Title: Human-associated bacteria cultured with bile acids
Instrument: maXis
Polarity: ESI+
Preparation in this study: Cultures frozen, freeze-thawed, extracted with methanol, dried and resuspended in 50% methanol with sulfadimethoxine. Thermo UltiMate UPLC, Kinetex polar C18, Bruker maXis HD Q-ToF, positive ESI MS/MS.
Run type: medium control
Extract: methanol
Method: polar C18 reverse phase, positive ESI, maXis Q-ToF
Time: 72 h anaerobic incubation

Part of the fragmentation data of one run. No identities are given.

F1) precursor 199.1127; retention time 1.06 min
Product m/z  abundance
110.072  100
153.102  14
86.096  12
166.061  7
138.066  7
93.046  6
83.060  5
111.074  5
181.100  5
125.072  4
199.110  4
178.137  4
156.077  3
136.087  3
84.081  3
143.120  2
84.045  2
95.060  2
120.084  2

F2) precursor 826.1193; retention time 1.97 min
Product m/z  abundance
622.030  100
188.071  28
205.099  17
623.027  12
146.061  4
189.075  4
203.055  3

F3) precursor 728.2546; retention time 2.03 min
Product m/z  abundance
262.104  100
245.078  59
147.078  54
679.756  39
679.256  39
259.097  37
188.071  35
444.248  30
621.274  27
331.157  26
244.092  25
630.294  24
201.097  23
84.045  22
521.163  22
216.137  21
557.243  21
481.704  20
680.266  20
578.165  19
186.085  19
478.121  18

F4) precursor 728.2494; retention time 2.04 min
Product m/z  abundance
262.105  100
147.076  50
444.258  41
245.074  37
728.254  34
188.070  30
670.256  29
259.093  23
217.067  22
185.051  21
399.166  21
391.148  20
277.102  19
416.252  19
606.236  19
679.265  18
671.248  17
699.329  17
263.116  16
508.199  16
499.432  15
543.187  14

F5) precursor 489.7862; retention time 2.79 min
Product m/z  abundance
229.155  100
173.129  63
340.162  57
326.208  44
226.120  38
86.098  28
453.245  15
230.155  13
425.253  13
454.254  11
437.218  11
136.076  10
201.126  10
341.164  10
115.088  9
327.212  9
198.126  7
245.134  7
323.137  6
295.143  6
120.082  6
87.056  6

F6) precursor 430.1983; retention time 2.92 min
Product m/z  abundance
380.664  100
430.195  35
381.162  31
310.162  19
316.151  13
261.129  10
215.139  9
330.140  9
84.045  8
407.695  8
199.180  7
296.162  7
381.672  7
169.130  6
365.678  5
407.195  5
383.165  5
116.072  5
325.145  5
235.100  5
377.000  4
287.158  4

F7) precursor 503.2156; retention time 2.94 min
Product m/z  abundance
184.077  100
229.097  79
86.095  74
130.063  37
183.092  34
141.107  33
110.070  27
211.108  25
230.106  25
229.153  24
129.105  22
185.116  21
127.086  20
214.125  20
192.070  19
452.697  19
234.132  19
391.692  18
284.153  17
136.079  17
134.070  17
277.157  17

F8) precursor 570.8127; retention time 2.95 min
Product m/z  abundance
326.206  100
226.119  75
525.260  73
229.156  50
86.097  50
340.161  44
129.103  43
217.136  30
453.250  30
525.761  28
441.217  24
441.713  23
428.260  22
187.109  21
128.109  21
110.072  20
327.214  20
561.758  20
341.183  19
439.288  18
562.246  17
215.145  17

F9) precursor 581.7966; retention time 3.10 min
Product m/z  abundance
581.793  100
532.263  54
532.762  33
533.266  23
482.724  22
523.751  19
120.081  18
483.224  17
523.251  16
433.695  14
433.193  13
467.738  13
509.261  10
396.218  10
483.729  10
509.756  9
535.266  8
524.253  8
171.150  8
346.677  7
514.747  7
468.232  6

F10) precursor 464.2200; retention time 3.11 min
Product m/z  abundance
407.678  100
408.179  66
408.678  26
464.218  25
136.077  12
359.145  9
358.138  7
372.146  7
328.154  6
120.081  6
414.676  6
333.147  5
217.140  4
405.679  4
442.231  4
336.654  4
421.177  4
255.061  4
409.177  4
272.093  4
235.145  3
411.684  3

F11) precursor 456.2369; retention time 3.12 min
Product m/z  abundance
136.077  100
235.144  38
236.148  14
137.078  13
229.156  12
292.124  12
405.216  12
217.133  6
439.204  6
144.082  6
344.115  5
263.145  5
214.040  5
321.199  5
138.083  5
343.821  4
269.096  4
407.671  4
400.178  4
228.166  4
229.124  4
286.187  4

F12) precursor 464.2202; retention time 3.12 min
Product m/z  abundance
407.677  100
408.175  36
358.145  28
464.221  17
136.077  17
408.683  15
333.151  12
409.181  8
120.083  6
328.654  6
415.170  6
407.179  5
399.665  5
86.095  5
229.156  4
357.651  4
155.077  4
166.875  4
414.678  4
302.894  4
309.663  4
322.151  4

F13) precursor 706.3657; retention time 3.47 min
Product m/z  abundance
230.115  100
365.220  43
574.293  36
294.142  34
644.006  34
312.155  32
412.226  28
86.101  27
136.077  27
200.145  27
399.189  23
594.316  20
313.164  20
148.077  20
366.219  20
581.352  20
84.043  19
171.076  18
213.083  17
680.338  17
383.230  16
693.359  16

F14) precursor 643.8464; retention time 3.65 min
Product m/z  abundance
344.182  100
583.326  51
227.104  40
584.327  31
455.269  30
241.156  20
213.159  19
345.184  18
427.275  18
199.110  17
456.268  15
342.186  14
86.097  13
343.178  13
102.056  13
472.291  11
585.329  9
422.229  8
229.118  7
420.215  6
326.174  6
419.190  6

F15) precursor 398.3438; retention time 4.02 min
Product m/z  abundance
398.338  100
194.946  14
100.992  13
251.963  12
210.144  12
269.972  11
290.875  9
267.921  9
269.940  9
140.069  9
229.928  8
238.971  8
251.045  8
198.938  8
168.003  8
115.960  8
123.042  7
196.071  7
273.816  7
327.063  7
337.133  7
340.996  7

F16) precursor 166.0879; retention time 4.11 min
Product m/z  abundance
84.960  100
120.083  24
103.057  17
102.972  15
109.082  10
120.986  10
126.075  9
121.084  8
149.098  8
123.094  6

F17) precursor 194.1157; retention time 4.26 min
Product m/z  abundance
135.045  100
107.048  41
152.067  11
138.969  8
174.973  7
108.053  7
136.077  6
85.061  6
95.051  6
98.987  6
98.059  5
136.932  5
154.945  5
84.961  4
185.004  4
145.077  3

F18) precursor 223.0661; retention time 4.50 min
Product m/z  abundance
207.033  100
191.005  48
209.010  41
84.961  27
163.973  24
176.982  23
160.923  16
169.026  15
170.971  15
124.086  14
91.058  13
153.007  12
164.967  12
133.012  12
158.928  12
75.050  12
166.946  12
97.971  11
99.972  11
173.028  11
198.958  11
89.038  11

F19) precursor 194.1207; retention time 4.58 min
Product m/z  abundance
135.045  100
107.049  59
190.983  16
85.948  11
149.110  10
153.065  9
79.054  9
150.016  9
106.022  8
151.093  8
194.118  8
131.046  7

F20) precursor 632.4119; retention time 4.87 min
Product m/z  abundance
355.264  100
356.267  31
465.252  30
373.274  25
447.243  18
431.278  12
466.254  7
483.263  5
448.246  5
245.153  4
337.251  4
374.277  4
357.267  4
432.281  3
484.265  2
429.233  2
467.260  2

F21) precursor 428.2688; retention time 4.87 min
Product m/z  abundance
355.264  100
356.266  26
411.223  5
245.155  5
373.275  4
337.253  3
147.118  3
213.165  3
159.118  3
227.181  3
357.268  3
227.142  2
319.246  2
199.149  2
247.169  2
393.208  2
273.184  2
259.171  2
145.101  2

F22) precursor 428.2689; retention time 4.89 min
Product m/z  abundance
355.264  100
356.267  30
411.218  7
245.155  5
213.165  5
161.132  4
159.118  4
357.272  4
273.182  4
373.272  4
337.251  3
393.218  3
227.179  3
145.102  3
247.169  3
173.132  2
374.281  2
246.159  2
377.242  2

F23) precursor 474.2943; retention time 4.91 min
Product m/z  abundance
355.262  100
465.253  78
431.276  76
447.243  49
432.277  30
356.271  21
448.247  19
466.260  10
429.224  9
417.234  8
435.242  8
245.153  7
449.252  7
433.280  7
337.254  6
467.258  6
456.749  6
199.148  5
227.176  5
229.159  5
437.252  5
337.167  5

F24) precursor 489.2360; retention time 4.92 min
Product m/z  abundance
465.253  100
447.242  84
431.279  55
80.948  46
429.233  45
411.220  43
433.243  32
355.262  26
433.280  21
453.255  20
432.278  19
483.263  16
199.145  15
476.544  15
454.256  14
303.958  13
393.927  13
410.731  12
430.231  12
328.145  11
438.233  11
209.073  9

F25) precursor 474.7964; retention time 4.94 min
Product m/z  abundance
431.277  100
355.264  86
447.243  56
465.253  53
356.266  34
432.284  16
373.267  10
273.186  10
466.268  10
251.127  9
448.249  9
199.148  8
410.259  8
159.120  8
429.228  7
419.233  7
429.192  7
121.104  7
287.197  7
466.222  7
229.204  6
352.057  6

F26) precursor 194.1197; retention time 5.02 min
Product m/z  abundance
135.044  100
107.049  41
194.116  11
102.970  8
98.057  6
192.135  6
88.012  5
170.965  5
105.068  5
146.968  4
171.988  4
128.970  4
119.071  4
142.827  3
188.837  3

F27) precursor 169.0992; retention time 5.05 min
Product m/z  abundance
84.961  100
125.089  12
106.069  11
98.047  9
85.964  8
86.017  8
95.059  7
120.981  6
88.953  6
115.053  6

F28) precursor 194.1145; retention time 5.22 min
Product m/z  abundance
107.049  100
135.044  54
176.108  15
166.069  9
90.979  8
115.997  7
84.054  7
98.059  7
150.098  7
132.002  7
177.064  7
81.032  7
105.073  7
148.111  7
103.053  6
141.026  6
153.032  6
92.946  5
131.001  5
83.930  5
116.989  5

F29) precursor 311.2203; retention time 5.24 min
Product m/z  abundance
311.220  100
309.132  17
278.955  10
155.087  9
107.089  8
169.052  8
223.077  7
224.912  7
242.909  7
176.935  6
224.996  6
81.072  6
84.083  6
197.152  6
268.260  6
80.945  5
192.977  5
97.991  5
99.042  5
216.935  5
95.059  5
265.017  5

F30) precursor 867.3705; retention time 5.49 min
Product m/z  abundance
453.167  100
455.165  11
454.176  11
226.950  9
456.166  5
616.848  5
534.861  5
619.151  5
211.142  5
654.772  5
86.061  5
672.977  4
101.073  4
758.359  4
764.152  4
773.164  4
320.887  4
827.026  4
588.704  4
440.215  4
518.217  3
601.150  3

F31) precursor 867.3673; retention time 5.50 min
Product m/z  abundance
453.169  100
454.172  38
437.193  12
455.168  12
456.173  5
438.204  4
252.161  4
315.887  4
651.580  4
322.086  4
380.227  3
760.711  3
760.911  3
596.875  3
249.128  3
737.874  3
138.065  3
453.851  3
751.876  3
418.888  3
640.992  3
746.028  3

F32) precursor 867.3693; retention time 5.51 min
Product m/z  abundance
453.168  100
454.168  44
455.165  15
593.610  3
316.160  3
183.152  3
169.016  3
586.323  3
739.413  3
355.258  3
408.202  3
149.017  3
201.124  3
158.963  3
269.125  3
736.990  3
631.744  3
639.091  3
151.009  3
136.053  2
660.025  2
212.946  2

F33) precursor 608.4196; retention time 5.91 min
Product m/z  abundance
357.279  100
358.283  32
449.258  26
467.268  15
431.247  13
450.260  7
394.265  6
468.269  5
432.253  5
339.268  5
413.240  4
359.285  4
412.271  4
243.210  4
321.255  4
195.141  3
161.132  3
215.182  3
275.201  3
135.117  3
421.281  2
451.262  2

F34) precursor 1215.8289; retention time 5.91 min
Product m/z  abundance
823.538  100
824.542  51
825.543  16
829.553  11
431.258  5
437.265  4
826.546  3
830.562  3

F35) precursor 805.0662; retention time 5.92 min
Product m/z  abundance
415.283  100
416.286  22
433.293  16
357.280  5
434.297  3
608.420  3
417.289  2
608.922  2

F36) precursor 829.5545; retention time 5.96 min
Product m/z  abundance
437.264  100
438.271  19
437.192  14
757.516  5
415.275  4
829.565  4
439.269  3
438.199  3
455.267  3
357.280  3
627.889  2

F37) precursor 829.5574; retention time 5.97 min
Product m/z  abundance
437.264  100
438.268  30
415.282  12
437.191  11
829.565  7
439.263  7
757.500  4
357.280  4
826.542  3
827.532  3
758.515  3
455.271  3
699.300  3
776.531  3
191.041  3
420.891  2
755.534  2
245.028  2
437.321  2
715.504  2
136.095  2
431.274  2

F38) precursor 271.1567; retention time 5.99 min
Product m/z  abundance
91.055  100
271.159  93
188.113  87
83.049  86
267.130  82
242.925  66
224.135  63
123.050  61
124.125  61
186.220  59
204.005  54
134.012  51
230.135  44
254.251  44
234.028  41
146.116  32

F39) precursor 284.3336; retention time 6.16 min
Product m/z  abundance
284.332  100
223.164  9
92.048  7
166.910  7
186.218  6
149.010  6
158.113  5
142.936  5

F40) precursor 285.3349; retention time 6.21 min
Product m/z  abundance
285.333  100
243.131  93
283.117  47
109.065  42
184.209  37
207.119  37
283.152  31
180.957  27
261.147  26

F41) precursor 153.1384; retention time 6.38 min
Product m/z  abundance
153.141  100
96.081  17
98.084  5
111.091  5
137.059  5
112.113  4

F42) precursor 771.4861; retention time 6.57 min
Product m/z  abundance
226.950  100
771.482  66
430.909  20
437.192  13
167.106  12
159.079  11
358.280  10
247.169  10
252.880  10
163.001  9
541.203  9
166.059  9
200.950  9
352.796  9
244.917  8
386.810  8
414.276  8
128.952  8
402.223  8
549.319  8
592.159  8
769.456  8

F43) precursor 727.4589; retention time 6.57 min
Product m/z  abundance
727.458  100
252.880  18
554.349  12
158.980  11
662.462  11
253.876  11
320.866  10
685.466  9
184.884  8
395.140  8
456.840  8
562.929  8
724.503  8
367.240  8
420.816  8
545.151  8
264.928  8
475.865  8
637.138  7
160.014  6
568.821  6
688.984  6

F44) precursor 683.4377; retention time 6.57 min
Product m/z  abundance
683.440  100
226.950  20
158.959  15
218.917  11
164.921  10
420.916  9
411.115  8
155.067  8
237.112  8
458.307  8
174.953  8
442.878  8
414.771  7
568.864  7
626.940  7
651.918  7
274.969  7
438.200  7
213.109  6
337.900  6
434.118  6
270.312  6

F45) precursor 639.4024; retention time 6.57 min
Product m/z  abundance
639.410  100
200.954  15
226.952  11
184.890  10
317.291  8
310.933  7
258.915  7
636.912  7
635.912  6
555.322  6
283.272  5
212.239  5
387.247  5
230.923  5
336.926  5
346.785  4
90.977  4
437.181  4
475.350  4
245.077  4
433.880  4
284.262  4

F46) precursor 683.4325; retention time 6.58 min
Product m/z  abundance
683.437  100
345.236  12
158.961  8
216.925  7
447.085  7
398.986  7
546.370  6
421.229  6
346.248  6
368.801  6
577.376  5
170.096  5
451.263  5
273.137  5
347.783  5
254.900  5
233.042  4
459.379  4
605.149  4
348.247  4
284.828  4
487.280  4

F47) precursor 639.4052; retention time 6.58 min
Product m/z  abundance
639.406  100
200.956  8
184.893  6
184.068  6
238.952  6
165.109  6
636.448  5
637.030  5
227.956  4
237.103  4
254.900  4
302.211  4
636.901  4
470.948  4
139.074  4
158.969  4
230.962  4
346.769  4
362.927  4
569.455  4
425.773  4
581.947  3

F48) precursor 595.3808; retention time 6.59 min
Product m/z  abundance
595.380  100
200.953  9
184.894  8
311.289  7
227.132  7
312.327  6
337.274  6
128.954  5
235.100  5
158.965  5
320.866  4
269.138  4
497.168  4
168.061  4
213.050  4
263.910  4
246.876  4
192.919  3
344.802  3
153.088  3
253.875  3
592.341  3

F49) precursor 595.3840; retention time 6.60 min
Product m/z  abundance
595.382  100
252.878  16
346.798  8
128.956  7
184.888  7
592.245  6
311.297  6
555.319  6
296.128  6
102.091  6
230.168  6
247.010  6
226.950  5
312.326  5
158.968  5
271.881  5
389.966  4
407.171  4
409.117  4
253.884  4
358.364  4
460.186  4

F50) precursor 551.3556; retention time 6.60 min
Product m/z  abundance
551.354  100
128.952  9
90.979  6
466.231  5
210.056  5
346.121  5
382.201  5
99.043  5
117.088  4
161.020  4
437.273  4
208.061  4
324.169  4
226.000  4
345.247  4
410.317  4
188.060  4
128.042  4
344.138  3
544.124  3
295.004  3
302.852  3

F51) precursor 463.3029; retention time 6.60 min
Product m/z  abundance
463.300  100
428.822  13
292.234  12
190.131  10
90.976  10
167.109  9
441.326  9
186.889  8
242.849  8
364.256  8
395.259  7
428.287  6
187.143  6
378.202  6
397.058  6
301.057  5
350.304  5
447.327  5

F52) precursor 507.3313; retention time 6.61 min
Product m/z  abundance
184.893  100
182.900  54
128.954  50
351.141  49
466.420  48
368.052  47
363.191  42
243.126  40
127.032  39
171.058  38
183.101  38
185.045  37
283.269  37
327.197  37
437.197  37
234.070  35
374.208  35
252.881  34
489.349  34
505.403  34
342.873  33
98.030  31

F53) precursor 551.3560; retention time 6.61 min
Product m/z  abundance
551.361  100
437.264  8
488.153  7
128.950  5
193.084  5
295.114  5
549.372  5
162.908  5
189.127  5
303.876  5
345.250  5
549.525  4
216.925  4
465.173  4
346.245  3
220.866  3

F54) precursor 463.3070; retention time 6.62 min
Product m/z  abundance
463.304  100
417.106  9
195.056  9
184.886  9
362.071  9
327.210  8
141.130  8
346.746  8
171.069  8
377.193  8
345.188  7
183.075  7
349.162  7
390.333  7
111.084  7
442.297  7
461.341  6
321.165  6

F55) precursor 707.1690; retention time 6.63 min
Product m/z  abundance
707.170  100
226.952  17
200.953  13
406.749  10
234.968  9
372.982  9
345.230  9
207.060  8
263.197  8
201.954  8
593.127  8
344.793  7
426.879  7
665.005  7
701.689  7
256.296  6
278.152  6
320.872  6
388.768  6
438.855  6
488.108  6
566.796  6

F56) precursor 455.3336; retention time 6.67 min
Product m/z  abundance
455.336  100
184.892  43
453.287  11
210.888  10
283.268  7
389.238  7
262.868  7
142.971  7
185.879  7
227.202  7
453.438  6
207.098  5
264.924  5
282.282  5

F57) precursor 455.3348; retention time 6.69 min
Product m/z  abundance
455.334  100
184.890  23
439.218  16
318.995  11
251.125  9
317.202  9
263.006  8
271.211  8
284.296  8
90.976  8
438.222  8
227.188  7
235.136  7
211.132  7
306.956  6

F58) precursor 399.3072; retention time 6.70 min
Product m/z  abundance
399.308  100
311.304  7
196.981  6
165.168  5
206.986  5
262.868  5
256.125  5
83.048  4
147.053  4
233.220  4
253.169  4

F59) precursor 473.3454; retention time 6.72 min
Product m/z  abundance
473.345  100
200.952  50
336.927  10
98.032  8
147.003  8
199.075  8
340.137  7
428.264  7
151.001  7
281.085  7
185.891  6

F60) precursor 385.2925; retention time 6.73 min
Product m/z  abundance
385.293  100
193.090  18
81.060  12
349.131  11
235.073  10
383.286  10
202.898  9
315.189  8
101.059  8
95.084  8
77.007  7
347.149  5

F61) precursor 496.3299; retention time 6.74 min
Product m/z  abundance
158.965  100
226.951  84
90.976  34
496.323  22
128.954  15
171.010  14
360.137  12
312.146  11
365.012  11
164.906  10
151.147  10
224.883  10
83.063  10
270.866  9
455.223  9
493.234  8
184.890  8
294.935  8
200.080  7
360.324  7
216.920  6

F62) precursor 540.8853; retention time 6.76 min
Product m/z  abundance
200.954  100
311.298  40
256.264  31
226.873  27
226.955  21
336.927  21
244.853  18
132.968  14
402.812  13
87.057  12
132.985  12
284.268  12
264.280  11
135.116  11
93.069  10
128.954  9
175.151  9
265.864  9
281.299  9
539.317  9
283.256  9
284.294  9

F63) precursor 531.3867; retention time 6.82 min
Product m/z  abundance
531.388  100
283.274  30
284.265  12
200.961  11
158.966  8
529.308  8
529.435  7
329.089  6
165.047  6
475.346  5
229.150  4
107.967  4
247.128  4
329.198  4
312.319  4
347.779  4
369.028  4
528.527  4
226.952  4
529.559  3
333.166  3
529.386  3
